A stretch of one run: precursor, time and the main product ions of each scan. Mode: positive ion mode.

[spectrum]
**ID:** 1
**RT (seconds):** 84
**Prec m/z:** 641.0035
 mass/charge        int %
-------------------------
    582.0310           19
    602.0266          100
    639.2002           18

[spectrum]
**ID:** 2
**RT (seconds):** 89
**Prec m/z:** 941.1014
 mass/charge        int %
-------------------------
    320.0792          100
    321.0800           12
    322.0764            5
    644.0117           34
    645.0145            5

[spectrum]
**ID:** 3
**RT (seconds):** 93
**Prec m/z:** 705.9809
 mass/charge        int %
-------------------------
    602.0198           18
    622.0305            4
    644.0107          100
    645.0160           12
    705.9785           37

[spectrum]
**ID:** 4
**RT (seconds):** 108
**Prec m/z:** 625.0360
 mass/charge        int %
-------------------------
    393.9700            2
    455.9882            2
    475.9940            3
    477.9895            4
    540.0054           11
    558.0172            4
    622.0286          100
    623.0315           16

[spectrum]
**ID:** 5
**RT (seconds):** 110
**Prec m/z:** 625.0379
 mass/charge        int %
-------------------------
    393.9703            3
    455.9875            2
    475.9938            2
    477.9901            4
    540.0063           11
    558.0165            4
    622.0289          100
    623.0316           17

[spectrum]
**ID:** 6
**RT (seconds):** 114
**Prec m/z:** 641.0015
 mass/charge        int %
-------------------------
    158.9655           23
    602.0263          100
    603.0308           35

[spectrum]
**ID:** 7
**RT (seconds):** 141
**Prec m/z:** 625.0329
 mass/charge        int %
-------------------------
    393.9707            2
    455.9866            2
    475.9942            3
    477.9903            4
    540.0063           11
    558.0173            4
    622.0290          100
    623.0317           18

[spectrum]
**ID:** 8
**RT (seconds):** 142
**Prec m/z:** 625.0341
 mass/charge        int %
-------------------------
    393.9709            2
    475.9935            2
    477.9896            4
    540.0067           11
    558.0170            4
    622.0288          100
    623.0315           17

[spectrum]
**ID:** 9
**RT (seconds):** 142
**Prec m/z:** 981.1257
 mass/charge        int %
-------------------------
    132.9843            6
    360.1036          100
    361.1090           24
    362.1100            5
    644.0108           12

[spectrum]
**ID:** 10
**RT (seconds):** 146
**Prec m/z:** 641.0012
 mass/charge        int %
-------------------------
    582.0159           26
    602.0253          100

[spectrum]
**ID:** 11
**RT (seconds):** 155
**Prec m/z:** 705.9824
 mass/charge        int %
-------------------------
    602.0256           32
    622.0221            6
    644.0120          100
    645.0167            9
    685.9746            4
    705.9859           26

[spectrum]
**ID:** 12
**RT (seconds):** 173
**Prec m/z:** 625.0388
 mass/charge        int %
-------------------------
    393.9709            2
    455.9895            2
    475.9943            2
    477.9894            4
    540.0061           11
    558.0158            4
    622.0289          100
    623.0318           17

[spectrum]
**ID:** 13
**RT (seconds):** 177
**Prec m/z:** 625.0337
 mass/charge        int %
-------------------------
    393.9706            3
    455.9879            2
    475.9935            2
    477.9900            4
    540.0067           11
    558.0175            4
    622.0292          100
    623.0322           18

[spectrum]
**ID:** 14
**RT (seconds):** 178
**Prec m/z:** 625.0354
 mass/charge        int %
-------------------------
    393.9714            2
    455.9875            2
    475.9937            2
    477.9894            4
    540.0066           10
    558.0161            4
    622.0286          100
    623.0313           17

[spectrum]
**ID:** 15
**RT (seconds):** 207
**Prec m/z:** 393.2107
 mass/charge        int %
-------------------------
    207.0642            6
    228.0624            4
    261.0562            6
    391.1315            5
    393.2094          100

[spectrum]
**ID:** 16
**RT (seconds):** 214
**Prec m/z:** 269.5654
 mass/charge        int %
-------------------------
     98.9753           21
    110.9749           17
    116.9863            2
    124.9914            3
    128.9856            6
    130.0650          100
    131.0679           11
    140.9848            4
    143.0012            4
    152.9859            3
    158.0600            5
    158.9972            4
    170.9966            5
    176.0708            2
    182.9969            3
    189.0062            3
    201.0063            6
    214.0153            2
    216.0320            2
    219.0172            3
    228.0352            2
    246.0421            2

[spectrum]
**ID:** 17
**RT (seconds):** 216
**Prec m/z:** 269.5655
 mass/charge        int %
-------------------------
     98.9752           16
    110.9751           15
    128.9867            5
    130.0650          100
    131.0687            8
    143.0017            6
    152.9876            3
    158.0576            3
    158.9950            4
    170.9980            6
    177.0051            2
    182.9964            2
    201.0076            5
    214.0145            4
    216.0329            4
    232.0293            3
    234.0426            2

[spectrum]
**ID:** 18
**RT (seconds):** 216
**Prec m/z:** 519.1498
 mass/charge        int %
-------------------------
    130.0657            5
    185.0418            4
    203.0534            8
    342.0968            7
    360.1057          100
    361.1079           12

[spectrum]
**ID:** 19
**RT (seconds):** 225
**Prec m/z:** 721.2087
 mass/charge        int %
-------------------------
     85.0282            5
    135.0049            6
    162.0550          100
    163.0578            9
    190.0503           79
    208.0602           31
    209.0629            8
    262.0666            5
    270.0764            6
    298.0720            8
    316.0822           17
    334.0876           10
    352.0998           10
    478.1355            9

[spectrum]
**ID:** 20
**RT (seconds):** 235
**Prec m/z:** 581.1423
 mass/charge        int %
-------------------------
    287.0559          100
    288.0596           19
    374.0844            8
    581.1371           29

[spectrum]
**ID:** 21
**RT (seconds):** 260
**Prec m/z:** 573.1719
 mass/charge        int %
-------------------------
    162.0549          100
    163.0627            5
    190.0494           33
    208.0617           11
    222.0736           10
    262.0742            3

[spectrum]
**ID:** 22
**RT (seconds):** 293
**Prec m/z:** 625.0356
 mass/charge        int %
-------------------------
    393.9702            2
    475.9937            2
    477.9889            4
    540.0063           11
    558.0161            4
    622.0287          100
    623.0317           17

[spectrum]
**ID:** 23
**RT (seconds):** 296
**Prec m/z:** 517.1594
 mass/charge        int %
-------------------------
    130.0653            5
    145.0280            8
    176.0701            5
    177.0542           44
    178.0577            8
    342.0965           19
    515.2800            9
    517.1576          100

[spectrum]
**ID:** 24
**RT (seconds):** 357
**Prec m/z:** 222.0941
 mass/charge        int %
-------------------------
    125.0058            5
    138.9627            5
    166.0316            5
    179.0404           70
    180.0377            6
    192.0490           42
    206.0645            7
    207.0705            9
    222.0954          100

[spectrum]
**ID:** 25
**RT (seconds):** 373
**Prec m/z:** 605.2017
 mass/charge        int %
-------------------------
    131.0495           10
    158.9646            5
    173.0962           17
    262.9242            8
    271.0593          100
    272.0616           11
    317.1360            6

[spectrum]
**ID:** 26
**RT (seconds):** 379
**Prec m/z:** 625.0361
 mass/charge        int %
-------------------------
    393.9713            2
    455.9875            2
    475.9933            2
    477.9898            5
    540.0059           11
    558.0170            4
    622.0290          100
    623.0314           18

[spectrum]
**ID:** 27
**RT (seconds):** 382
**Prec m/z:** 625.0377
 mass/charge        int %
-------------------------
    393.9718            2
    455.9878            2
    475.9947            2
    477.9895            4
    540.0062           12
    558.0177            3
    622.0290          100
    623.0322           17

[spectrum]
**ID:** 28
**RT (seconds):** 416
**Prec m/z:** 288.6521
 mass/charge        int %
-------------------------
     86.0954           13
    104.1087           21
    112.9912           17
    118.9215            7
    124.9999           44
    131.0036            7
    136.9298           19
    148.0354            6
    154.9416            7
    162.9471           34
    166.0609           13
    180.9580           14
    181.0272           15
    184.0739          100
    185.0782            8
    198.9682            9
    205.0710            6
    210.9671            6
    216.9801            6
    240.0992           26
    249.1908            7
    258.0388            5

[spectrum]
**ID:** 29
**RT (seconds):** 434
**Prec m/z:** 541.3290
 mass/charge        int %
-------------------------
     86.0966            5
    104.1071           40
    105.1107            2
    146.9822           17
    184.0726            3
    339.2899           18
    340.2932            3
    441.2365            2
    475.2119            2
    485.2640          100
    486.2668           18
    504.3446            5
    541.3285            2

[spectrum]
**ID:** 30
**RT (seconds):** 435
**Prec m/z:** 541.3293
 mass/charge        int %
-------------------------
     86.0954            4
    104.1072           33
    146.9814           19
    339.2890           18
    340.2945            2
    441.2358            4
    485.2641          100
    486.2662           19
    539.3188           72
    541.3229            2

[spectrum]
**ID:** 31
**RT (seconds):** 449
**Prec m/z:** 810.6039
 mass/charge        int %
-------------------------
    109.1007            7
    146.9827           23
    184.0734          100
    185.0771            9
    207.9964           12
    337.2727            5
    491.3776            5
    547.4657            8
    548.4868            4
    605.5458            6
    606.5626            4
    627.5270           12
    628.5341            6
    751.5243           16
    810.6018           25

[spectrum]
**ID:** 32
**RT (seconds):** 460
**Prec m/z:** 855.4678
 mass/charge        int %
-------------------------
    121.1013            5
    184.0742           11
    283.0175            7
    317.2455            6
    335.2631            7
    546.3519            5
    547.3524            6
    578.2527            6
    592.5048            7
    597.4852           43
    598.4926           21
    599.5084            9
    683.3604           11
    802.5405            7
    855.4705          100

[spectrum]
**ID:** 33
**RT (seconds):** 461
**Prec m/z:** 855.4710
 mass/charge        int %
-------------------------
    184.0701            8
    245.2355            7
    337.2639            5
    502.3322            5
    575.2330            5
    597.4881           46
    598.4876           22
    669.4713            5
    802.5424            5
    855.4708          100

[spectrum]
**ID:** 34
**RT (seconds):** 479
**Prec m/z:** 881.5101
 mass/charge        int %
-------------------------
    184.0685            5
    283.0199          100
    502.3259            5
    597.4887           11
    599.4961            6
    617.5132            5
    619.4641            4
    810.6026            9
    811.6081            6
    812.5961            6
    878.4961            8
    879.4939           14
    881.5078           14

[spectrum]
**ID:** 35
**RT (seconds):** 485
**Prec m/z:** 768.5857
 mass/charge        int %
-------------------------
     86.0959            9
    125.0001            3
    146.9808            5
    184.0736          100
    185.0740            3
    195.0033            5
    467.3721            5
    468.3817            3
    563.5403            3
    585.4030            3
    589.4907            2
    595.4689           11
    596.4830            4
    599.5034            3
    611.4590            2
    625.5206            3
    707.4975            2
    709.5089           13
    710.5218            6
    768.5888           11

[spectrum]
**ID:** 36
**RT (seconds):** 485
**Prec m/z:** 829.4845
 mass/charge        int %
-------------------------
     85.1017            7
    184.0731          100
    185.0752            9
    186.0779            6
    239.2359            5
    283.0179           77
    284.0224            7
    313.2727            6
    477.2280            5
    547.4735           15
    548.4998            6
    569.4550            8
    573.4890           63
    574.4896           21
    647.4804            8
    650.5894            6
    771.4755            9
    829.4803           20

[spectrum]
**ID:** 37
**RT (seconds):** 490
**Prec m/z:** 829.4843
 mass/charge        int %
-------------------------
     86.0944            4
     93.0716            4
    184.0728           86
    185.0753            8
    203.0543            3
    239.2390            7
    261.2253            4
    283.0193          100
    284.0223            5
    313.2744            9
    547.4724           15
    569.4440            6
    570.4482            4
    573.4889           63
    574.4908           16
    648.6219            5
    774.5866            5
    826.5826            3
    827.4734            3
    829.4827           31

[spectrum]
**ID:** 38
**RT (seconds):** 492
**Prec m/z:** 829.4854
 mass/charge        int %
-------------------------
    123.1155            4
    135.1158            4
    146.9827            3
    184.0732           72
    185.0762            7
    239.2382            3
    283.0197          100
    284.0219            7
    285.0281            3
    313.2725            4
    547.4734           20
    548.4725            6
    549.4821            3
    567.2587            4
    569.4473            8
    569.4898            3
    573.4880           71
    574.4905           15
    650.5851            4
    666.6415            4
    691.6442            3
    829.4830           22

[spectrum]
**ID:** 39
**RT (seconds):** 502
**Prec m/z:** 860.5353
 mass/charge        int %
-------------------------
     95.0845            4
    107.0860            3
    109.1015            4
    146.9820            5
    163.1496            3
    175.1466            3
    263.2391            9
    283.0200           21
    284.0241            4
    337.2759            9
    597.4872            7
    598.4913            3
    599.4337            3
    599.5032          100
    600.5073           48
    601.5065           12
    605.5558            5
    743.4573            2
    802.5312            6
    803.5378            4
    856.5027            3
    857.5074            5

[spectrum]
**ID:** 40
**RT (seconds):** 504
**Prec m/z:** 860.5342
 mass/charge        int %
-------------------------
     95.0865            2
    109.1002            4
    137.1310            2
    175.1496            4
    184.0731            6
    263.2377           11
    264.2382            2
    283.0186           20
    284.0225            5
    285.0246            3
    337.2756            6
    597.4874            5
    599.5033          100
    600.5070           31
    601.5126           14
    602.5206            2
    605.5550            4
    606.5553            2
    619.4661            3
    802.5398            7
    857.5010            3
    858.5098            2

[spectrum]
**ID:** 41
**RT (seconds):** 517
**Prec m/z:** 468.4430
 mass/charge        int %
-------------------------
    102.0904            8
    123.1169            6
    128.1066            9
    311.2965           66
    312.2978           11
    328.3188           17
    329.3247            6
    368.3532          100
    369.3572           30
    394.3718            4
    412.3834            4
    468.4418           61

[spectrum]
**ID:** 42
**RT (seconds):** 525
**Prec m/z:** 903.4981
 mass/charge        int %
-------------------------
    184.0741           10
    185.0747            8
    268.9781            8
    283.0204           10
    286.9910           95
    305.0015           13
    575.4843            5
    624.2656            5
    760.4964            9
    761.4839            6
    899.4831            5
    901.4883           10
    903.4925          100

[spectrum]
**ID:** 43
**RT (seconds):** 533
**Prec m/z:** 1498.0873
 mass/charge        int %
-------------------------
    184.0733          100
    185.0768            6
    782.5687           85
    783.5717           42
    784.5764           11
    785.5795            2
    804.5538            3

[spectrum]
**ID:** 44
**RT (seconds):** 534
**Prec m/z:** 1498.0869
 mass/charge        int %
-------------------------
    184.0733           94
    185.0768            4
    782.5699          100
    783.5724           43
    784.5764           11
    785.5821            2
    804.5515            3

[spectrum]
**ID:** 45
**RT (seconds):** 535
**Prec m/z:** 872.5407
 mass/charge        int %
-------------------------
    146.9819           28
    164.9898            3
    184.0732           15
    502.3292            4
    535.2366            3
    595.2625            4
    599.4973           10
    600.5051            7
    621.4823           38
    622.4935           16
    623.4901            2
    745.4778           38
    746.4830           14
    747.4858            4
    760.4739            3
    802.5379            2
    804.4749            3
    804.5521          100
    805.5577           55
    806.5577           11
    807.5707            3
    810.5901            3

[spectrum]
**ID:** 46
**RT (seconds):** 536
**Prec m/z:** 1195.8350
 mass/charge        int %
-------------------------
     86.0968            3
    146.9830           18
    184.0730            5
    198.0872            2
    502.3316            3
    575.5066            2
    599.5039            6
    600.5098            3
    621.4860           26
    622.4901            8
    623.4899            2
    745.4803           33
    746.4809           17
    747.4894            5
    804.5515          100
    805.5527           42
    806.5565           13
    807.5615            3
    810.5977            4
    811.6046            2

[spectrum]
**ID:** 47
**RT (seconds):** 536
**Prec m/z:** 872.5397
 mass/charge        int %
-------------------------
     86.0962            6
    146.9825           41
    184.0746            6
    286.9886            3
    502.3275            2
    503.3309            2
    599.5035           12
    600.5053            6
    621.4832           35
    622.4839           17
    623.5156            3
    745.4805           38
    746.4794           19
    747.4842            4
    802.5245            3
    804.5522          100
    805.5526           61
    806.5593           14
    807.5663            4
    870.5748            2

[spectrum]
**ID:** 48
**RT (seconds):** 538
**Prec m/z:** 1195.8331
 mass/charge        int %
-------------------------
    146.9821           13
    184.0726            3
    502.3267            3
    599.5058            4
    600.5064            3
    621.4874           23
    622.4897            9
    623.5028            2
    745.4789           26
    746.4811           14
    747.4852            3
    804.5517          100
    805.5547           43
    806.5588           13
    810.5996            3

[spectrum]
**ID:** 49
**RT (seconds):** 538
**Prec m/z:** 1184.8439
 mass/charge        int %
-------------------------
     86.0962            5
    146.9809           16
    184.0735          100
    185.0755            5
    198.0888            3
    599.5024            3
    621.4874           15
    622.4894            7
    623.4950            2
    745.4776           23
    746.4836            9
    747.4882            4
    778.5318            9
    779.5336            3
    782.5679           38
    783.5720           18
    784.5820            5
    804.5518           80
    805.5562           39
    806.5603           10
    807.5576            3
    810.6006            3

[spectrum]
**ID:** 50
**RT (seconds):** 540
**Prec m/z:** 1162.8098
 mass/charge        int %
-------------------------
    146.9820           11
    184.0736           75
    185.0765            4
    599.5043            4
    600.5110            3
    621.4891           16
    622.4904            6
    745.4801           26
    746.4827            8
    747.4789            2
    760.4937            3
    778.5347            2
    782.5666           29
    783.5724           17
    784.5699            3
    804.5518          100
    805.5558           38
    806.5617            7
    807.5621            3
    810.5955            3

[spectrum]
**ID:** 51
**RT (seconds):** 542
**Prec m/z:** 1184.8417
 mass/charge        int %
-------------------------
     86.0963            4
    146.9815           20
    184.0732          100
    185.0764            5
    595.4752            3
    599.5041            3
    621.4870           19
    622.4871            6
    719.4594            5
    720.4590            3
    745.4768           20
    746.4786           10
    747.4857            5
    778.5359            9
    779.5357            6
    782.5714           27
    783.5738           15
    784.5739            3
    804.5504           77
    805.5551           28
    806.5552            9
    810.5994            3

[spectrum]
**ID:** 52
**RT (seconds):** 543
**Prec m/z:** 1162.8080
 mass/charge        int %
-------------------------
     86.0985            2
    124.9982            2
    146.9820           14
    184.0737           95
    185.0755            5
    575.5056            3
    600.5080            2
    621.4860           16
    622.4918            8
    623.4808            3
    745.4766           25
    746.4796           14
    747.4763            3
    760.4905            3
    778.5385            6
    782.5692           33
    783.5709           15
    784.5920            3
    804.5514          100
    805.5536           40
    806.5601           13
    810.5895            4

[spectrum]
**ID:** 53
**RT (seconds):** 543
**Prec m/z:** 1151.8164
 mass/charge        int %
-------------------------
     86.0959            3
    146.9811            7
    184.0734          100
    185.0758            7
    621.4832           10
    622.4888            3
    745.4801           16
    746.4811            6
    778.5344            6
    779.5395            3
    782.5678           30
    783.5718           16
    784.5804            4
    804.5508           63
    805.5549           31
    806.5521            8
    807.5552            3
    810.5930            2

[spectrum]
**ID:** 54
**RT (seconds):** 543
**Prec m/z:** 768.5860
 mass/charge        int %
-------------------------
    125.0001            4
    146.9800            8
    164.0078            6
    184.0733          100
    185.0758            7
    563.5440            5
    575.5037            3
    585.5162            2
    709.5135           11
    710.5106            5
    765.5186            4
    768.5834           11

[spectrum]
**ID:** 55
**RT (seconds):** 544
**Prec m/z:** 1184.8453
 mass/charge        int %
-------------------------
     86.0963            4
    146.9818           20
    184.0734          100
    185.0768            5
    595.4702            3
    599.5073            4
    621.4855           18
    622.4878            7
    719.4676            4
    720.4749            3
    745.4750           27
    746.4853           10
    747.4820            3
    778.5360           17
    779.5388            6
    782.5699           35
    783.5729           17
    784.5779            4
    804.5518           91
    805.5549           44
    806.5584           12
    810.6179            3

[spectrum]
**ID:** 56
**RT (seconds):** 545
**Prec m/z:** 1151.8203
 mass/charge        int %
-------------------------
    146.9821            5
    184.0736          100
    185.0752            7
    621.4836           10
    622.4913            4
    745.4785           12
    746.4835            6
    778.5348            5
    779.5467            3
    782.5692           29
    783.5715           14
    784.5751            4
    804.5523           55
    805.5555           27
    806.5605            8
    807.5624            2

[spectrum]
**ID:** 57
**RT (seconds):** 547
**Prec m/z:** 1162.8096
 mass/charge        int %
-------------------------
     86.0961            5
    146.9817           21
    184.0735           88
    185.0789            4
    599.5090            5
    621.4871           19
    622.4880            9
    623.4910            3
    719.4649            3
    745.4776           27
    746.4815           10
    747.4883            3
    760.4820            4
    778.5422            4
    782.5671           29
    783.5760           16
    784.5751            6
    804.5516          100
    805.5533           42
    806.5538           13
    807.5566            2
    810.5923            3

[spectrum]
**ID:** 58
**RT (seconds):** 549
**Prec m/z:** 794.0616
 mass/charge        int %
-------------------------
     86.0966            2
    146.9819           11
    184.0735          100
    185.0762           12
    186.0774            5
    595.4701            2
    599.5024            2
    621.4852            7
    622.4936            4
    745.4763            7
    746.4829            2
    778.5367            3
    782.5690            5
    790.6239            3

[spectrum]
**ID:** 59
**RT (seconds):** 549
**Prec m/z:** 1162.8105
 mass/charge        int %
-------------------------
     86.0967            5
    124.9990            3
    146.9818           16
    184.0732          100
    185.0772            8
    599.5010            6
    621.4844           17
    622.4958            9
    719.4623            3
    745.4750           28
    746.4807           10
    752.5128            3
    760.4850            3
    778.5241            5
    782.5730           30
    783.5719           15
    784.5797            6
    788.6119            3
    804.5510           91
    805.5538           44
    806.5610           14
    810.5965            3

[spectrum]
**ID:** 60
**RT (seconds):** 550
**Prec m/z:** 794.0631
 mass/charge        int %
-------------------------
     86.0962            2
    125.0009            2
    146.9816           10
    184.0734          100
    185.0765           14
    186.0777            4
    599.5029            3
    621.4854            8
    622.4887            4
    745.4792            7
    746.4767            3
    782.5701            6
    783.5729            3
    790.6246            3

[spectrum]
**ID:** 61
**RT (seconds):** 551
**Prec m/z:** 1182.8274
 mass/charge        int %
-------------------------
     86.0967            2
    146.9805           14
    184.0738          100
    185.0775            6
    599.4987            4
    621.4860           20
    622.4844            7
    719.4666            5
    745.4775           28
    746.4821           14
    747.4807            4
    778.5370           17
    779.5399            9
    782.5673           36
    783.5729           20
    784.5779            4
    804.5524           92
    805.5555           39
    806.5565           11
    807.5601            3
    810.5972            4
    811.6069            2

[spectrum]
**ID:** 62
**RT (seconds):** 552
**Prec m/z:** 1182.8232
 mass/charge        int %
-------------------------
     86.0969            4
    146.9819           17
    184.0737          100
    185.0750            6
    595.4694            5
    599.5012            4
    621.4879           18
    622.4913            7
    719.4636            4
    745.4767           28
    746.4832           12
    747.4883            3
    778.5390           15
    779.5467            6
    782.5696           38
    783.5709           14
    784.5746            5
    804.5504           97
    805.5534           48
    806.5580           14
    807.5614            3
    810.5967            4

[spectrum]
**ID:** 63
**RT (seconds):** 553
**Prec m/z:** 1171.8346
 mass/charge        int %
-------------------------
    146.9823           12
    184.0731          100
    185.0774            4
    502.3320            4
    595.4724            5
    599.5082            4
    621.4853           11
    622.4890            6
    719.4649            5
    745.4760           13
    746.4807            7
    756.5514            7
    778.5338           16
    779.5386            9
    780.5460            4
    782.5726           23
    783.5709            7
    784.5771            4
    804.5498           60
    805.5575           25
    806.5573            7
    810.5988           10

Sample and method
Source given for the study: food metagenome
Mass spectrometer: maXis
Run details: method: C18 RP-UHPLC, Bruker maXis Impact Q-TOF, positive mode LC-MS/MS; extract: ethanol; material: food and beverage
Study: Global Foodomics dataset 3500
Accession: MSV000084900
